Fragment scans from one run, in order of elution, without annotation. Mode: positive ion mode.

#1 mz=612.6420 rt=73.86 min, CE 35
284.947 6
294.350 9
318.357 7
329.121 15
374.763 9
375.902 14
385.253 3
403.858 10
413.443 10
440.394 10
476.409 4
485.060 10
491.243 6
516.102 7
520.076 17
531.562 8
538.265 15
543.238 10
576.515 23
594.372 100
595.184 16
599.477 19
603.774 7

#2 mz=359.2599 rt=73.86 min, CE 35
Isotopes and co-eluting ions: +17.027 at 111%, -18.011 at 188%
143.124 2
153.815 1
211.089 7
249.053 2
251.197 15
253.318 1
265.272 8
269.168 2
273.020 1
288.122 2
295.184 2
310.230 2
312.936 2
315.333 2
317.719 3
323.373 14
341.302 100
347.334 2

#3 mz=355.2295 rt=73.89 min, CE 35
130.878 2
133.051 2
171.111 2
175.087 2
181.055 1
201.110 1
209.206 2
211.128 1
225.053 5
233.111 1
241.294 2
243.230 2
266.792 2
271.153 3
299.200 2
301.329 1
313.754 34
319.327 3
327.262 1
331.148 3
331.836 2
337.234 100

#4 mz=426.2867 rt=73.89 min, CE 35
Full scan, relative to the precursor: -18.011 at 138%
146.919 3
239.046 2
240.015 3
254.214 3
261.102 7
282.865 9
296.237 10
317.788 4
339.162 8
341.379 9
355.725 5
357.431 8
363.147 2
367.269 3
373.318 2
380.232 29
395.135 7
398.460 3
408.174 100
409.192 8
416.119 9

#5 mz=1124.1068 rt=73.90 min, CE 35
629.400 100
1105.547 18

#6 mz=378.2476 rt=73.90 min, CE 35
96.974 8
114.943 7
124.976 5
169.210 5
175.160 5
179.200 14
183.871 12
189.150 4
196.019 6
201.066 5
207.151 7
213.204 4
224.193 6
225.126 8
233.221 5
243.111 5
251.009 6
284.256 6
288.248 7
289.161 14
307.312 8
329.047 14
332.936 9
342.179 11
343.162 31
360.223 100
361.247 59
369.189 9

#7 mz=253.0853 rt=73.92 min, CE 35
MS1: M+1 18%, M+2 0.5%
121.084 2
123.051 4
129.114 3
150.988 100
151.873 10
154.979 3
156.992 2
169.122 3
178.981 10
180.175 3
182.977 3
183.827 1
185.164 6
189.241 6
189.994 1
191.172 1
197.027 15
225.154 5
226.159 1
235.052 15
236.069 1
238.158 7
239.096 3

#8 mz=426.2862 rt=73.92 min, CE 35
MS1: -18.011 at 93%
175.156 7
195.003 6
209.006 7
212.027 5
223.044 9
226.990 7
245.184 12
248.734 10
299.042 8
323.890 4
335.316 4
339.236 15
339.925 4
341.374 4
351.035 5
367.128 11
368.188 11
381.302 7
384.411 13
390.310 11
391.002 5
398.021 19
405.455 5
407.132 53
408.133 100
410.800 4
411.450 6
416.929 9

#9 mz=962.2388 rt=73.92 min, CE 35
745.257 40
752.794 25
798.491 59
921.935 41
926.177 30
944.581 100

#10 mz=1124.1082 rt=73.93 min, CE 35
670.248 77
695.516 17
774.137 57
787.315 87
1096.585 100

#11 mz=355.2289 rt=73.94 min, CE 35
120.836 1
203.066 1
223.075 1
225.140 4
241.128 2
243.216 2
261.104 4
271.230 2
273.013 2
295.286 3
311.127 1
313.743 40
331.178 3
331.839 2
337.217 100

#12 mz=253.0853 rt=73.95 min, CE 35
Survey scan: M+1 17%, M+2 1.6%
103.075 1
129.082 8
131.091 1
132.912 2
140.905 3
150.973 100
151.821 5
155.051 3
156.989 1
166.886 3
175.060 3
183.042 2
195.170 2
197.065 2
225.153 16
226.016 4
232.146 4
235.104 8
238.087 10
239.238 2

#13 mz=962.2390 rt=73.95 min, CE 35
624.582 70
657.556 26
913.956 100

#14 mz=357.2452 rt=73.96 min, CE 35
161.033 1
180.838 1
185.056 1
187.198 1
199.065 2
213.092 2
245.254 3
255.187 2
263.191 3
279.322 2
289.339 1
315.882 8
321.185 4
333.938 2
339.268 100
343.135 1

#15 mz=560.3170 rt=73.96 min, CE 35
197.930 16
314.848 61
325.249 100
367.202 72
398.418 15
403.336 93
439.706 41
485.580 73
492.704 9
500.523 43
517.222 53
519.009 13
541.897 36
550.364 63

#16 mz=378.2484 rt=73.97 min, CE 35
108.949 15
122.865 6
136.136 13
141.122 15
145.077 9
145.906 12
147.187 9
151.048 24
171.159 4
180.020 31
184.911 5
186.995 5
222.114 5
227.050 28
280.302 30
288.956 38
297.073 25
304.057 10
311.324 6
332.392 31
333.370 33
337.011 12
339.107 5
343.240 30
350.362 4
358.922 5
360.265 78
361.159 100

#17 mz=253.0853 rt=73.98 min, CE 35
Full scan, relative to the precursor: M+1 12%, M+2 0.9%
95.021 2
105.129 1
106.986 3
109.019 1
118.974 1
128.928 12
132.939 3
151.077 100
152.049 8
153.964 3
166.098 2
178.982 4
181.890 13
185.135 1
190.188 4
192.983 2
197.026 20
198.053 4
206.932 2
210.993 1
225.151 17
235.055 27
238.011 16
238.985 2
251.067 5

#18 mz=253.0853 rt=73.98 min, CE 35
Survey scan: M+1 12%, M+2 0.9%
129.050 9
150.979 100
152.086 14
167.041 4
179.180 4
183.000 3
185.036 5
197.080 4
198.136 5
225.145 14
226.019 4
235.276 7
238.127 12
239.090 4

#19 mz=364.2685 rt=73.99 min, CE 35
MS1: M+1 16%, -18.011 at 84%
119.089 8
120.923 7
125.142 10
127.061 21
128.932 7
133.092 9
135.062 22
137.093 7
149.129 11
151.089 9
155.132 15
159.110 7
165.051 19
176.969 10
179.017 10
195.010 10
213.215 28
215.232 17
277.240 6
277.987 14
292.091 17
297.322 6
315.174 10
326.039 15
328.945 61
332.757 16
346.150 100
347.034 21

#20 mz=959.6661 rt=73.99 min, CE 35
565.155 100
691.738 21
695.026 32
706.235 45
889.346 26
903.913 65
941.410 34

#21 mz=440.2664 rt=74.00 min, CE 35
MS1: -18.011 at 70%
141.014 25
145.096 10
171.182 8
187.100 8
189.198 16
191.017 10
224.994 8
247.128 12
255.139 8
264.880 16
277.139 27
281.150 30
295.205 8
310.304 8
312.018 7
316.316 12
332.166 9
348.117 6
353.397 7
366.973 10
373.305 19
381.131 32
387.362 23
399.067 30
404.848 16
421.252 39
422.068 100
422.935 32

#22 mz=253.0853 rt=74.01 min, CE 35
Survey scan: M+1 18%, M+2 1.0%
129.047 1
150.978 14
151.975 2
179.090 1
185.059 1
197.177 1
225.134 1
226.130 1
238.147 3
239.119 1
253.083 100

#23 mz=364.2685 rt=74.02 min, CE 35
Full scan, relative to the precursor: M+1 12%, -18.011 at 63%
108.906 9
130.971 10
136.961 33
140.945 10
152.980 23
156.872 11
161.196 12
169.018 10
171.060 9
191.002 24
209.060 19
244.146 10
251.122 12
262.868 9
273.008 11
277.246 51
292.166 9
294.311 11
318.878 22
319.866 39
320.961 11
322.971 23
328.358 24
329.335 21
346.113 100
347.013 33
348.201 11
361.099 11

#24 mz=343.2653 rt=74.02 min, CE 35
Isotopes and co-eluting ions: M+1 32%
247.165 2
307.292 3
325.250 100

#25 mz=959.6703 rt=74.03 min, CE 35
583.388 100
660.906 47
692.776 81
899.087 13

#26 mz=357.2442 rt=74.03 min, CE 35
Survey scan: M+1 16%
124.844 2
175.091 1
197.036 1
244.137 2
245.133 2
263.205 7
269.116 1
270.036 1
293.207 1
308.068 2
311.348 4
313.265 1
315.858 7
321.013 7
325.999 2
339.203 100
353.130 1

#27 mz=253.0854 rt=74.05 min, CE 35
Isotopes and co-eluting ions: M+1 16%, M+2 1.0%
128.869 9
150.990 100
151.933 23
168.101 4
169.049 5
196.941 5
217.854 4
225.251 15
226.118 6
235.180 6
236.151 10
238.137 28
239.117 7

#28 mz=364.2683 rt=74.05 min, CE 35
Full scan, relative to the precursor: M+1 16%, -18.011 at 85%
133.157 3
134.999 4
137.165 4
138.988 3
141.044 6
143.043 7
146.927 10
149.046 3
159.043 3
176.880 5
219.198 3
243.219 2
249.764 3
253.152 3
277.308 22
304.364 3
309.366 5
311.171 5
318.942 7
320.246 12
320.940 3
327.682 13
328.837 25
343.868 2
346.049 100
347.165 11
349.216 4
354.836 3

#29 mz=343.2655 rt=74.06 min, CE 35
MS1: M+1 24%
247.271 2
307.319 3
308.157 1
325.243 100

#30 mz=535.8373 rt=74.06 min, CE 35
277.201 22
281.132 49
289.095 26
291.196 32
307.049 12
345.127 9
346.325 30
347.236 22
354.179 17
373.054 14
385.152 27
396.040 9
424.013 15
432.963 14
452.080 14
453.802 13
475.322 22
489.917 82
491.330 42
500.228 29
503.243 22
507.807 25
513.038 57
517.261 100
518.389 67
519.214 29
526.242 13
526.853 54

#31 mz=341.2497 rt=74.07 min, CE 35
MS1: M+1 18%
120.895 2
135.027 2
161.079 2
163.099 1
189.151 1
201.115 1
231.256 1
247.309 5
295.117 2
299.299 2
300.093 1
305.211 3
313.208 1
323.366 100

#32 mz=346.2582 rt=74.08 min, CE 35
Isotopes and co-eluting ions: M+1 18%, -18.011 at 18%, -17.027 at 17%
149.018 7
155.083 12
163.208 8
164.879 4
169.005 5
170.895 8
175.224 16
177.041 13
190.995 11
221.162 17
223.018 8
227.207 4
232.052 5
241.231 27
253.228 19
254.971 6
275.318 77
279.025 13
293.167 100
296.961 19
299.803 9
309.890 11
310.962 26
322.785 5
326.057 7
328.143 93
329.054 66
330.793 5

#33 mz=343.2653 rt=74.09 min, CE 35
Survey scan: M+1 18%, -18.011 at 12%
307.170 5
325.222 100

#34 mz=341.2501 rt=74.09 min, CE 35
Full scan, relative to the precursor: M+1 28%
121.040 3
149.186 1
156.862 1
161.017 3
187.125 1
188.992 1
203.050 1
205.139 1
211.048 2
244.867 1
284.901 1
300.006 2
305.131 4
313.224 3
323.263 100

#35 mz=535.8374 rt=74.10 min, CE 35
182.075 9
196.186 10
215.080 9
285.326 13
286.829 39
303.154 42
341.261 13
367.219 19
377.954 19
385.209 14
423.369 31
436.389 26
445.349 15
450.302 16
455.298 21
456.499 48
471.698 18
472.337 10
474.988 14
476.584 25
479.212 16
494.934 24
497.106 15
500.304 45
517.363 71
518.315 100
519.125 10
526.838 49

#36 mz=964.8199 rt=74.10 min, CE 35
793.271 10
856.369 100
876.981 29

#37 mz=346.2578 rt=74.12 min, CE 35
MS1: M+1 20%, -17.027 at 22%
135.087 12
136.903 9
146.993 15
169.135 8
175.225 6
177.021 16
183.157 6
192.999 12
195.084 10
223.157 19
227.140 12
235.192 25
239.288 23
241.257 33
247.201 7
248.120 7
257.167 10
267.124 13
268.272 10
274.198 9
279.206 13
293.277 66
296.878 25
299.732 18
315.105 13
317.868 6
328.038 92
329.046 100

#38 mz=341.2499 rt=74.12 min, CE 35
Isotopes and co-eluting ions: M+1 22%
123.156 1
134.950 1
159.028 1
173.055 1
191.154 1
197.049 1
210.829 1
217.157 3
245.241 2
247.313 6
285.228 2
305.078 7
313.300 3
323.260 100
324.192 1

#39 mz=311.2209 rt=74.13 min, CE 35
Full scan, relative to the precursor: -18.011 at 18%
211.156 2
212.954 1
216.954 1
222.975 1
229.253 2
235.285 1
236.984 2
241.260 2
247.195 1
251.187 3
253.116 6
264.964 1
269.234 2
275.211 16
290.955 3
293.250 100
294.280 3

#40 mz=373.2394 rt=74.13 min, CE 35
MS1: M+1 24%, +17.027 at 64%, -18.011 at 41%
133.069 3
147.182 1
176.875 2
181.076 2
185.011 2
187.017 1
221.203 3
243.023 5
255.126 3
261.052 2
268.289 2
271.042 4
274.971 1
278.919 12
281.244 8
283.294 6
284.860 2
287.280 4
297.355 2
311.232 3
313.379 7
319.213 1
327.218 5
337.348 9
342.389 3
352.953 4
355.186 100
355.946 11

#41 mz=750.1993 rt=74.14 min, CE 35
311.118 22
340.712 29
378.966 87
588.281 13
595.285 50
635.521 58
637.934 24
644.519 28
695.282 100
696.148 73
722.184 53
731.953 59
740.507 20

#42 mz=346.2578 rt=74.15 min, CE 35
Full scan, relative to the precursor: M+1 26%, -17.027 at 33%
130.988 8
140.848 7
151.092 8
162.886 7
183.209 8
193.183 7
198.926 9
221.071 9
223.172 13
225.047 7
235.058 18
238.864 7
241.189 18
251.125 5
253.156 6
255.258 5
257.076 14
275.161 45
284.246 7
293.243 29
297.017 9
300.137 5
301.221 6
310.380 31
311.089 12
314.955 8
328.137 100
329.050 36

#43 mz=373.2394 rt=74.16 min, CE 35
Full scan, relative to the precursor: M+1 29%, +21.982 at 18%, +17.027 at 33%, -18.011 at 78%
132.823 2
135.081 2
146.919 2
164.946 2
169.106 2
173.049 2
196.980 4
205.077 2
206.995 5
215.033 7
241.164 2
244.805 7
260.800 3
279.333 17
281.269 7
293.129 7
309.667 3
314.372 2
324.225 3
327.149 20
337.361 8
339.106 4
345.137 9
354.722 8
355.341 100
356.427 2
357.923 4
363.701 13

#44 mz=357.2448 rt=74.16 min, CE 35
161.133 4
196.982 1
200.092 1
293.325 2
300.150 2
311.337 2
315.812 11
321.233 7
325.263 2
326.378 1
339.276 100
348.233 2

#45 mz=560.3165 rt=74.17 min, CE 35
470.278 11
485.075 16
497.733 32
515.813 13
517.256 100
532.935 55
542.004 15

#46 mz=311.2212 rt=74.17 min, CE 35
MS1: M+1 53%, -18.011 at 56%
155.093 1
167.051 1
169.080 2
181.207 1
183.063 1
189.143 1
192.971 1
195.096 1
196.974 2
209.249 2
210.910 2
227.116 1
237.005 1
239.222 3
241.202 2
247.113 2
251.115 2
252.884 2
255.176 1
275.256 8
293.197 100
297.031 1

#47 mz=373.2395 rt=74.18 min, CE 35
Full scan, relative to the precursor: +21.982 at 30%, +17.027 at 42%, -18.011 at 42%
117.080 4
133.015 4
136.938 2
161.110 2
187.140 6
213.169 2
215.048 2
217.912 2
261.105 2
269.069 3
270.825 2
272.974 1
279.191 9
281.213 15
292.059 2
303.321 2
311.271 5
324.353 2
328.870 4
332.097 4
337.292 10
339.309 3
341.081 1
342.129 1
350.752 2
355.134 100
356.108 3
364.874 2

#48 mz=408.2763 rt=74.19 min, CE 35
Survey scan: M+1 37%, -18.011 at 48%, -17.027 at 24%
123.134 7
132.996 11
170.927 3
197.023 2
199.188 15
206.864 4
212.958 5
222.823 9
224.893 29
227.136 7
239.258 9
241.301 19
256.033 9
260.857 3
265.176 3
273.277 4
283.175 15
313.151 15
319.007 10
337.249 28
354.924 19
364.370 15
372.876 10
384.808 12
390.272 100
391.007 56

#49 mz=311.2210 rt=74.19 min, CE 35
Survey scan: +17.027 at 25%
109.030 1
143.021 3
175.185 2
197.192 2
201.065 3
217.160 2
227.183 2
233.288 5
235.050 3
236.804 1
241.294 2
247.278 2
252.963 6
265.240 2
267.156 3
275.233 20
293.241 100

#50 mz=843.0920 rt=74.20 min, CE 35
507.585 7
525.259 27
620.413 100
632.149 22
743.238 66
807.126 26
815.851 22
824.273 52
825.369 21
834.407 62

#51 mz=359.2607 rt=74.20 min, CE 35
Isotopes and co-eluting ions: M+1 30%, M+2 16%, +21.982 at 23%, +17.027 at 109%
173.210 2
217.113 1
247.159 3
251.281 23
255.129 4
265.256 6
296.341 3
310.354 3
313.031 2
323.393 10
341.190 100
341.950 2
350.316 2

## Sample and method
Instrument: LTQ-FT (Thermo Fisher Scientific)
This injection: blank injection
Data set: Untargeted metabolome analysis of foods using LC-MS (1)
Accession: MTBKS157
